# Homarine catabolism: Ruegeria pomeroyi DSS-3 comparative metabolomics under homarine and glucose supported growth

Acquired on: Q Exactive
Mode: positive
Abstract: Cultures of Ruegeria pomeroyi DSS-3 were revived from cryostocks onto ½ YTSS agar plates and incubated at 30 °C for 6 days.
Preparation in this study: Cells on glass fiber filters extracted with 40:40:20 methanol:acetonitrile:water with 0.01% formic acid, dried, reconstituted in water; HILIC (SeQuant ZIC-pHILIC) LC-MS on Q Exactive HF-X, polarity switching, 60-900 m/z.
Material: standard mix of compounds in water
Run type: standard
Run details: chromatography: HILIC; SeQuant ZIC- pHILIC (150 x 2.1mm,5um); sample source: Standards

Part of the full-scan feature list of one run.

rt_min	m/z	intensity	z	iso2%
2.23	150.103	3.2e4	-	-
2.23	149.082	3.0e4	-	-
2.23	170.129	2.7e4	-	-
2.23	155.107	2.4e4	-	-
2.23	240.171	2.0e4	-	-
2.23	169.097	1.9e4	-	-
2.23	202.107	1.9e4	-	-
2.23	141.102	1.9e4	-	-
2.23	225.123	1.9e4	-	-
2.23	245.140	1.8e4	-	-
2.23	155.082	1.6e4	-	-
2.25	241.133	1.7e5	-	-
2.25	268.105	1.7e5	-	-
2.25	112.040	1.6e5	-	-
2.25	151.096	1.5e5	-	-
2.25	266.073	1.4e5	-	-
2.25	170.118	1.3e5	-	-
2.25	235.129	1.2e5	-	-
2.25	81.045	1.1e5	-	-
2.25	188.128	9.2e4	-	-
2.25	168.123	8.9e4	-	-
2.25	159.080	7.4e4	-	-
2.25	140.034	6.8e4	-	-
2.25	288.055	6.6e4	-	-
2.25	224.059	6.4e4	-	-
2.25	293.010	6.2e4	-	-
2.25	187.108	6.2e4	-	-
2.25	156.102	5.9e4	-	-
2.25	162.076	4.7e4	-	-
2.25	359.135	4.7e4	-	-
2.25	218.139	4.5e4	-	-
2.25	71.050	4.4e4	-	-
2.25	202.180	3.9e4	-	-
2.25	204.123	3.8e4	-	-
2.25	293.134	3.8e4	-	-
2.25	195.088	3.5e4	-	-
2.25	174.112	3.5e4	-	-
2.25	330.264	3.3e4	-	-
2.25	180.102	3.2e4	-	-
2.25	148.060	3.0e4	-	-
2.25	153.066	2.7e4	-	-
2.25	153.091	2.7e4	-	-
2.25	226.107	2.7e4	-	-
2.25	316.132	2.6e4	-	-
2.25	309.145	2.6e4	-	-
2.25	244.118	2.6e4	-	-
2.25	199.108	2.1e4	-	-
2.25	383.218	1.8e4	-	-
2.25	106.066	1.8e4	-	-
2.25	200.128	1.7e4	-	-
2.25	244.191	1.6e4	-	-
2.26	168.069	1.2e5	-	-
2.26	154.086	8.9e4	-	-
2.26	90.056	7.9e4	-	-
2.26	172.097	7.0e4	-	-
2.26	168.063	3.1e4	-	-
2.26	94.046	3.0e4	-	-
2.26	228.027	2.8e4	-	-
2.26	318.155	2.4e4	-	-
2.26	82.066	2.1e4	-	-
2.26	198.112	2.0e4	-	-
2.26	301.093	2.0e4	-	-
2.26	130.050	1.8e4	-	-
2.26	308.984	1.5e4	-	-
2.26	60.067	1.5e4	-	-
2.28	168.991	1.5e5	-	-
2.28	248.160	1.1e5	-	-
2.28	224.068	7.3e4	-	-
2.28	206.139	6.9e4	-	-
2.28	230.248	6.6e4	-	-
2.28	184.965	3.4e4	-	-
2.28	126.091	3.2e4	-	-
2.28	133.063	2.6e4	-	-
2.28	396.073	2.0e4	-	-
2.29	306.166	9.0e4	-	-
2.29	241.059	3.7e4	-	-
2.29	121.040	3.3e4	-	-
2.29	329.280	3.1e4	-	-
2.29	183.102	2.4e4	-	-
2.29	133.063	2.1e4	-	-
2.29	84.081	1.9e4	-	-
2.29	295.210	1.7e4	-	-
2.29	227.163	1.6e4	-	-
2.31	194.118	1.5e5	-	-
2.31	225.207	1.4e5	-	-
2.31	314.992	1.1e5	-	-
2.31	210.017	6.4e4	-	-
2.31	132.102	5.2e4	-	-
2.31	139.050	5.1e4	-	-
2.31	380.078	4.8e4	-	-
2.31	123.041	4.6e4	-	-
2.31	330.966	4.2e4	-	-
2.31	423.183	4.0e4	-	-
2.31	288.290	3.6e4	-	-
2.31	257.150	3.6e4	-	-
2.31	158.081	3.5e4	-	-
2.31	139.018	3.1e4	-	-
2.31	315.158	2.9e4	-	-
2.31	226.873	2.8e4	-	-
2.31	258.279	2.8e4	-	-
2.31	569.219	2.5e4	-	-
2.31	120.066	2.5e4	-	-
2.31	165.091	2.1e4	-	-
2.31	242.248	2.0e4	-	-
2.31	176.139	1.9e4	-	-
2.31	231.123	1.9e4	-	-
2.31	296.046	1.6e4	-	-
2.31	174.185	1.6e4	-	-
2.32	106.087	1.2e5	-	-
2.32	127.073	8.6e4	-	-
2.32	166.050	3.4e4	-	-
2.32	86.097	2.5e4	-	-
2.32	237.160	2.3e4	-	-
2.32	259.147	1.9e4	-	-
2.32	213.094	1.8e4	-	-
2.32	231.251	1.5e4	-	-
2.34	526.080	1.6e4	-	-
2.36	124.039	5.9e4	-	-
2.36	148.097	2.1e4	-	-
2.36	524.907	1.6e4	-	-
2.36	340.348	1.5e4	-	-
2.39	315.300	5.0e4	1	-
2.39	154.050	2.4e4	-	-
2.39	189.123	1.6e4	-	-
2.41	144.102	3.3e4	-	-
2.41	152.065	1.8e4	-	-
2.44	100.113	1.5e5	-	-
2.55	117.066	1.7e5	-	-
2.55	151.098	1.6e5	-	-
2.55	154.097	1.6e5	-	-
2.55	103.087	1.6e5	-	-
2.55	84.056	1.6e5	-	-
2.55	89.071	1.5e5	-	-
2.55	102.067	1.5e5	-	-
2.55	126.103	1.4e5	-	-
2.55	136.087	1.4e5	-	-
2.55	113.071	1.2e5	-	-
2.55	126.066	1.2e5	-	-
2.55	115.087	1.1e5	-	-
2.55	127.087	1.1e5	-	-
2.55	156.077	9.6e4	-	-
2.55	128.082	9.6e4	-	-
2.55	152.082	8.1e4	-	-
2.55	167.093	8.1e4	-	-
2.55	100.051	7.0e4	-	-
2.55	99.092	6.5e4	-	-
2.55	150.103	6.4e4	-	-
2.55	129.102	6.3e4	-	-
2.55	144.077	5.8e4	-	-
2.55	143.082	5.7e4	-	-
2.55	117.102	5.4e4	-	-
2.55	109.076	5.4e4	-	-
2.55	108.056	4.9e4	-	-
2.55	139.087	4.2e4	-	-
2.55	157.097	4.1e4	-	-
2.55	142.061	3.9e4	-	-
2.55	85.040	3.7e4	-	-
2.55	156.113	3.6e4	-	-
2.55	141.066	3.3e4	-	-
2.55	233.113	3.2e4	-	-
2.55	159.076	2.5e4	-	-
2.55	132.077	2.2e4	-	-
2.55	119.083	2.0e4	-	-
2.55	153.102	1.8e4	-	-
2.55	134.071	1.7e4	-	-
2.56	72.045	1.6e4	-	-
2.58	128.954	2.3e4	-	-
2.58	365.316	1.5e4	-	-
2.60	133.063	2.2e4	-	-
2.60	162.009	1.7e4	-	-
2.60	191.128	1.5e4	-	-
2.61	148.097	1.7e4	-	-
2.61	445.165	1.7e4	-	-
2.63	101.060	1.5e4	-	-
2.64	115.076	1.5e4	-	-
2.66	440.104	1.5e4	-	-
2.67	278.903	1.6e4	-	-
2.71	439.101	8.3e4	-	-
2.71	119.061	4.8e4	-	-
2.71	468.390	1.5e4	-	-
2.72	493.327	3.0e4	-	-
2.72	125.062	3.0e4	-	-
2.74	96.045	5.9e4	-	-
2.74	155.107	1.7e4	-	-
2.74	142.117	1.7e4	-	-
2.75	124.053	1.3e5	-	-
2.75	179.162	3.3e4	-	-
2.75	296.045	1.5e4	-	-
2.77	164.082	1.1e5	1	-
2.77	133.064	2.5e4	-	-
2.77	226.211	2.0e4	-	-
2.77	78.956	1.5e4	-	-
2.78	176.029	5.1e4	-	-
2.78	124.023	2.9e4	-	-
2.78	151.123	1.7e4	-	-
2.78	681.483	1.6e4	-	-
2.78	150.091	1.6e4	-	-
2.80	119.061	6.5e4	-	-
2.80	79.042	2.0e4	-	-
2.81	163.054	2.2e4	-	-
